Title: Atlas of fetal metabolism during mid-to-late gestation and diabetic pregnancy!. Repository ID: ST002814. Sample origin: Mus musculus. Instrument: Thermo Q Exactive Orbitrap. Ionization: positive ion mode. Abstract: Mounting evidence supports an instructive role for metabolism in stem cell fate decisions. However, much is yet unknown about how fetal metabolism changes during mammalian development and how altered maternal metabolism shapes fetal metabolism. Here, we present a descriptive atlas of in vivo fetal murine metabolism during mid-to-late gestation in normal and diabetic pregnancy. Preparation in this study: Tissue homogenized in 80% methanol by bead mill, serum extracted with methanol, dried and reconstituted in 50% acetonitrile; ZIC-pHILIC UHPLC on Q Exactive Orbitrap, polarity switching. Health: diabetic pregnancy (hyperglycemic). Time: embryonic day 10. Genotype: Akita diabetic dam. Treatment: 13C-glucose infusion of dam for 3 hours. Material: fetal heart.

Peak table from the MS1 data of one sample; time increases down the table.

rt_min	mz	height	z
19.73	212.1058	2.0e4	-
19.79	538.8410	7.0e3	-
19.79	319.9301	5.5e3	-
19.79	379.8998	5.1e3	-
19.79	312.9006	4.7e3	-
19.79	355.9469	4.6e3	-
19.79	161.0506	4.5e3	-
19.85	212.1398	1.2e4	-
20.20	212.1372	1.1e4	-
20.20	212.0772	5.7e3	-
20.26	437.8996	7.2e3	-
20.26	278.9287	5.2e3	-
20.32	274.9600	8.8e3	-
20.32	84.0452	4.3e3	-
20.38	196.9675	1.7e4	-
20.38	316.9917	1.0e4	-
20.43	335.9077	7.1e3	-
20.43	178.0998	4.5e3	-
20.49	212.1791	2.5e4	-
20.49	218.9848	1.2e4	-
20.49	79.0298	4.9e3	-
20.55	219.9834	4.2e4	-
20.55	198.9624	7.7e3	-
20.55	347.9821	6.3e3	-
20.55	162.0763	6.2e3	-
20.55	177.0864	4.8e3	-
20.61	273.9606	8.0e4	-
20.61	216.0484	2.8e4	-
20.61	233.9682	2.6e4	-
20.61	142.0060	2.2e4	-
20.61	215.9742	1.9e4	-
20.61	256.9842	9.0e3	-
20.61	259.9634	7.0e3	-
20.61	217.0076	6.0e3	-
20.61	89.0718	4.3e3	-
20.61	215.1030	4.3e3	-
20.67	198.0016	4.6e4	-
20.67	162.0710	2.5e4	-
20.67	125.0384	1.2e4	-
20.67	390.0136	5.2e3	-
20.67	258.1573	4.6e3	-
20.67	189.1233	4.4e3	-
20.72	274.9945	3.3e4	-
20.90	195.9834	4.5e4	-
20.90	237.0018	4.8e3	-
20.90	191.0280	4.6e3	-
20.96	212.0605	2.7e4	-
20.96	212.0159	1.9e4	-
20.96	199.0148	5.4e3	-
21.08	212.1279	2.5e4	-
21.08	275.9574	5.8e3	-
21.13	120.0242	1.9e4	-
21.13	212.0752	7.4e3	-
21.13	173.0815	5.3e3	-
21.19	138.0710	1.0e4	-
21.19	79.0145	4.8e3	-
21.25	437.9259	8.4e3	-
21.25	239.0145	8.1e3	-
21.31	123.0077	7.1e3	-
21.37	251.9787	2.7e4	-
21.37	212.1310	2.1e4	-
21.37	118.0062	6.7e3	-
21.42	212.1762	2.5e4	-
21.42	145.0193	1.9e4	-
21.42	260.9980	1.3e4	-
21.42	130.0504	6.2e3	-
21.42	224.9416	4.4e3	-
21.48	297.9489	6.5e3	-
21.54	178.9692	1.6e4	-
21.54	403.9387	1.1e4	-
21.54	198.0172	5.3e3	-
21.60	199.9807	1.3e4	-
21.60	174.9476	4.8e3	-
21.60	148.0609	4.7e3	-
21.65	212.0133	2.4e4	-
21.65	453.9036	1.2e4	-
21.65	142.0523	7.7e3	-
21.65	341.9386	7.4e3	-
21.65	304.9872	5.7e3	-
21.65	295.0097	4.8e3	-
21.65	367.9119	4.5e3	-
21.71	212.1062	2.3e4	-
21.71	269.0051	1.9e4	-
21.71	166.0649	1.6e4	-
21.71	222.9468	1.0e4	-
21.71	180.0033	9.6e3	-
21.71	260.9438	6.2e3	-
21.77	375.9260	9.3e3	-
21.95	156.0032	1.4e4	-
21.95	258.9292	5.5e3	-
21.95	158.0494	4.8e3	-
21.95	254.0642	4.7e3	-
22.01	199.9967	2.3e4	-
22.01	143.0308	7.4e3	-
22.01	281.9711	6.5e3	-
22.01	79.0408	6.0e3	-
22.01	180.0871	5.1e3	-
22.01	175.9905	4.6e3	-
22.12	212.1784	3.0e4	-
22.12	121.0194	2.0e4	-
22.12	242.1584	4.8e3	-
22.24	139.0183	1.6e5	1
22.24	141.0513	5.8e4	-
22.24	95.0404	1.4e4	-
22.24	203.9941	1.2e4	-
22.24	419.9160	1.0e4	-
22.24	245.0204	9.2e3	-
22.24	155.9907	8.4e3	-
22.24	313.0010	7.7e3	-
22.24	415.9171	4.8e3	-
22.30	119.0402	1.1e5	-
22.30	197.0175	9.4e4	-
22.30	250.9948	5.8e4	-
22.30	173.0175	4.0e4	-
22.30	346.9826	3.8e4	-
22.30	212.1059	2.2e4	-
22.30	247.9836	2.2e4	-
22.30	163.0299	1.9e4	-
22.30	294.0257	1.9e4	-
22.30	277.9581	1.7e4	-
22.30	124.0417	1.0e4	-
22.30	325.9612	1.0e4	-
22.30	224.0765	1.0e4	-
22.30	88.0587	9.4e3	-
22.30	226.0984	5.6e3	-
22.30	96.0244	4.8e3	-
22.30	164.0251	4.8e3	-
22.30	89.0718	4.3e3	-
22.35	174.0015	4.5e4	-
22.35	140.9976	1.9e4	-
22.35	174.0139	8.6e3	-
22.35	162.0458	7.7e3	-
22.35	282.9258	7.5e3	-
22.35	153.0914	4.5e3	-
22.35	191.1111	4.4e3	-
22.41	212.0597	2.5e4	-
22.41	212.0154	2.2e4	-
22.41	219.9717	1.3e4	-
22.41	337.9413	8.9e3	-
22.41	263.9613	8.3e3	-
22.47	100.0251	8.5e3	-
22.47	282.9736	7.9e3	-
22.47	155.9823	7.4e3	-
22.47	182.0295	7.4e3	-
22.47	251.9939	5.9e3	-
22.47	271.0909	4.6e3	-
22.53	166.0467	6.6e4	1
22.53	182.0242	6.2e4	-
22.53	116.0026	1.1e4	-
22.53	159.0082	9.4e3	-
22.53	195.9781	7.9e3	-
22.53	165.0710	5.8e3	-
22.53	143.0114	4.4e3	-
22.53	267.9772	4.3e3	-
22.59	135.0671	3.4e4	-
22.59	197.0094	2.2e4	-
22.59	163.0333	1.5e4	-
22.59	240.9986	1.0e4	-
22.59	183.0985	1.0e4	-
22.59	143.0489	8.1e3	-
22.59	284.9887	7.8e3	-
22.59	212.9863	6.9e3	-
22.59	200.9326	5.2e3	-
22.59	256.9764	5.1e3	-
22.59	225.0209	4.8e3	-
22.59	344.9559	4.3e3	-
22.64	123.0409	9.2e4	-
22.64	137.9843	6.4e4	-
22.64	162.9295	6.2e4	-
22.64	97.9921	6.0e4	-
22.64	122.0069	5.3e4	-
22.64	136.9503	3.0e4	-
22.64	96.9581	2.6e4	-
22.64	291.0691	2.4e4	-
22.64	239.9647	1.9e4	-
22.64	304.9375	1.5e4	-
22.64	165.0680	1.3e4	-
22.64	220.9201	1.1e4	-
22.64	261.9467	1.1e4	-
22.64	223.9868	7.9e3	-
22.64	171.9599	4.8e3	-
22.64	300.9661	4.3e3	-
22.70	212.0636	2.6e4	-
22.70	212.1757	2.5e4	-
22.70	290.0352	2.2e4	-
22.70	275.0915	2.1e4	-
22.70	274.0576	2.0e4	-
22.70	157.0289	1.7e4	-
22.70	356.0067	1.1e4	-
22.76	257.1540	6.3e4	-
22.76	212.0790	9.5e3	-
22.81	432.2390	1.2e5	1
22.81	339.2649	4.9e4	-
22.81	374.9041	3.2e4	-
22.81	284.1974	3.1e4	-
22.81	304.2489	3.0e4	-
22.81	418.8941	2.7e4	-
22.81	212.0533	1.6e4	-
22.81	394.3537	1.5e4	-
22.81	212.1369	1.4e4	-
22.81	166.9755	1.3e4	-
22.81	428.2765	1.3e4	-
22.81	328.2029	1.2e4	-
22.81	126.0531	8.8e3	-
22.81	242.2121	7.9e3	-
22.81	399.2515	7.5e3	-
22.81	352.9721	6.4e3	-
22.87	290.2696	3.0e5	1
22.87	279.1597	1.7e5	1
22.87	415.2124	7.3e4	1
22.87	295.2386	7.0e4	1
22.87	288.2539	5.6e4	1
22.87	258.2434	5.3e4	-
22.87	351.9381	5.0e4	-
22.87	262.2384	4.6e4	-
22.87	256.0595	3.9e4	-
22.87	318.3009	3.8e4	-
22.87	244.2276	3.0e4	-
22.87	213.0952	2.7e4	-
22.87	378.9013	2.6e4	-
22.87	332.2801	2.4e4	-
22.87	293.2229	2.3e4	-
22.87	212.0121	2.2e4	-
22.87	315.2537	2.2e4	-
22.87	234.1859	2.2e4	-
22.87	216.1965	2.1e4	-
22.87	452.8820	1.9e4	-
22.87	230.2120	1.9e4	-
22.87	267.2071	1.8e4	-
22.87	161.0966	1.8e4	-
22.87	353.2670	1.6e4	-
22.87	299.2588	1.5e4	-
22.87	306.3008	1.4e4	-
22.87	255.2326	1.4e4	-
22.87	285.2176	1.4e4	-
22.87	311.9455	1.3e4	-
22.87	249.1861	1.2e4	-
22.87	286.2748	1.2e4	-
22.87	296.0521	1.2e4	-
22.87	150.0271	1.2e4	-
22.87	265.1917	1.2e4	-
22.87	348.3114	1.1e4	-
22.87	260.2225	1.0e4	-
22.87	346.3322	8.5e3	-
22.87	298.2749	8.3e3	-
22.87	340.0421	8.1e3	-
22.87	321.9135	7.5e3	-
22.87	190.1444	6.2e3	-
22.93	278.2120	1.5e5	1
22.93	228.1964	1.1e5	1
22.93	250.0515	7.8e4	-
22.93	224.2014	7.1e4	1
22.93	330.1706	4.5e4	-
22.93	209.0694	4.5e4	-
22.93	272.2590	4.4e4	-
22.93	214.1807	4.3e4	-
22.93	222.1494	3.9e4	-
22.93	200.1651	3.5e4	-
22.93	212.1062	3.2e4	-
22.93	375.9381	2.9e4	-
22.93	258.2069	2.7e4	-
22.93	370.9828	2.2e4	-
22.93	166.0868	2.1e4	-
22.93	297.1603	2.1e4	-
22.93	316.2852	2.0e4	-
22.93	300.2903	2.0e4	-
22.93	316.1889	1.9e4	-
22.93	384.2218	1.9e4	-
22.93	313.9838	1.8e4	-
22.93	330.2182	1.8e4	-
22.93	198.1859	1.8e4	-
22.93	294.2071	1.8e4	-
22.93	212.0338	1.7e4	-
22.93	246.1969	1.7e4	-
22.93	381.2980	1.6e4	-
22.93	373.9459	1.6e4	-
22.93	227.2009	1.4e4	-
22.93	240.1965	1.4e4	-
22.93	219.0995	1.4e4	-
22.93	546.0001	1.4e4	-
22.93	269.1864	1.3e4	-
22.93	236.1649	1.3e4	-
22.93	268.1913	1.3e4	-
22.93	177.1279	1.3e4	-
22.93	212.1170	1.3e4	-
22.93	310.2017	1.2e4	-
22.93	162.1129	1.2e4	-
22.93	327.0786	1.2e4	-
22.93	358.2020	1.2e4	-
22.93	257.2227	1.2e4	-
22.93	327.2283	1.2e4	-
22.93	313.1907	1.1e4	-
22.93	208.1702	1.1e4	-
22.93	113.1080	1.1e4	-
22.93	335.1582	1.0e4	-
22.93	541.0445	1.0e4	-
22.93	201.1854	9.5e3	-
22.93	188.1651	9.3e3	-
22.93	388.2125	9.0e3	-
22.93	170.1544	8.7e3	-
22.93	223.1696	8.6e3	-
22.93	115.1236	8.3e3	-
22.93	140.9594	8.2e3	-
22.93	280.9844	7.9e3	-
22.93	149.0602	7.4e3	-
22.93	218.9368	7.0e3	-
22.93	352.9215	7.0e3	-
22.98	237.1967	1.7e5	1
22.98	249.1967	1.6e5	1
22.98	238.1807	8.5e4	1
22.98	250.1808	7.9e4	1
22.98	256.2640	7.6e4	1
22.98	117.0705	6.6e4	-
22.98	228.2328	5.7e4	-
22.98	172.1700	5.2e4	-
22.98	200.2015	5.2e4	-
22.98	210.1860	4.8e4	-
22.98	220.1701	4.3e4	-
22.98	223.1810	4.2e4	-
22.98	212.1292	4.2e4	-
22.98	225.1966	3.8e4	-
22.98	222.1857	3.7e4	-
22.98	405.2005	3.7e4	-
22.98	186.1859	2.8e4	-
22.98	406.2233	2.5e4	-
22.98	214.2171	2.5e4	-
22.98	242.2481	2.0e4	-
22.98	144.1387	1.9e4	-
22.98	423.2500	1.9e4	-
22.98	318.9394	1.8e4	-
22.98	212.0819	1.8e4	-
22.98	156.1388	1.7e4	-
22.98	261.1603	1.6e4	-
22.98	338.3424	1.6e4	-
22.98	211.1700	1.5e4	-
22.98	283.2020	1.5e4	-
22.98	616.1778	1.4e4	-
22.98	264.2076	1.4e4	-
22.98	174.1494	1.3e4	-
22.98	376.3430	1.3e4	-
22.98	251.1764	1.2e4	-
22.98	299.3061	1.2e4	-
22.98	241.0864	1.1e4	-
22.98	230.1182	1.1e4	-
22.98	163.0758	9.6e3	-
22.98	212.1123	9.2e3	-
22.98	263.2125	8.9e3	-
22.98	218.1544	8.6e3	-
22.98	193.1706	8.2e3	-
22.98	274.9321	7.9e3	-
22.98	278.9036	7.1e3	-
22.98	331.2023	7.1e3	-
22.98	399.8916	7.1e3	-
23.03	236.0741	5.9e4	-
23.03	151.0871	3.2e4	-
23.03	400.8883	3.0e4	1
23.03	212.0602	2.6e4	-
23.03	180.1024	2.4e4	-
23.03	396.9167	2.2e4	-
23.03	236.2014	2.1e4	-
23.03	433.3576	1.8e4	-
23.03	122.0970	1.5e4	-
23.03	194.1545	1.4e4	-
23.03	162.0918	1.3e4	-
23.03	226.1231	1.3e4	-
23.03	154.1231	1.2e4	-
23.03	680.4815	1.0e4	-
23.03	179.1183	9.6e3	-
23.03	111.0923	9.1e3	-
23.03	125.1079	7.8e3	-
23.03	164.1076	7.1e3	-
23.09	220.1337	5.6e4	-
23.09	202.1233	4.4e4	-
23.09	169.1340	2.9e4	-
23.09	188.9582	2.9e4	-
23.09	190.9578	2.8e4	-
23.09	195.1862	2.2e4	-
23.09	181.1703	2.2e4	-
23.09	245.2018	2.0e4	-
23.09	139.1234	1.6e4	-
23.09	250.9883	1.4e4	-
23.09	222.1972	1.3e4	-
23.09	216.1390	1.1e4	-
23.09	261.1966	9.6e3	-
23.09	250.1920	8.5e3	-
23.09	204.1389	6.8e3	-
23.09	515.9883	6.5e3	-
23.14	246.2433	1.8e5	1
23.14	274.2745	1.5e5	1
23.14	158.0969	2.9e4	-
23.14	198.0919	1.5e4	-
23.14	226.1598	1.2e4	-
23.14	266.9152	5.1e3	-
23.20	122.0606	7.8e4	-
23.20	218.2119	7.5e4	1
23.20	144.0812	1.5e4	-
23.20	219.1496	9.0e3	-
23.20	313.3217	8.1e3	-
23.20	614.5729	7.7e3	-
23.20	392.9606	5.9e3	-
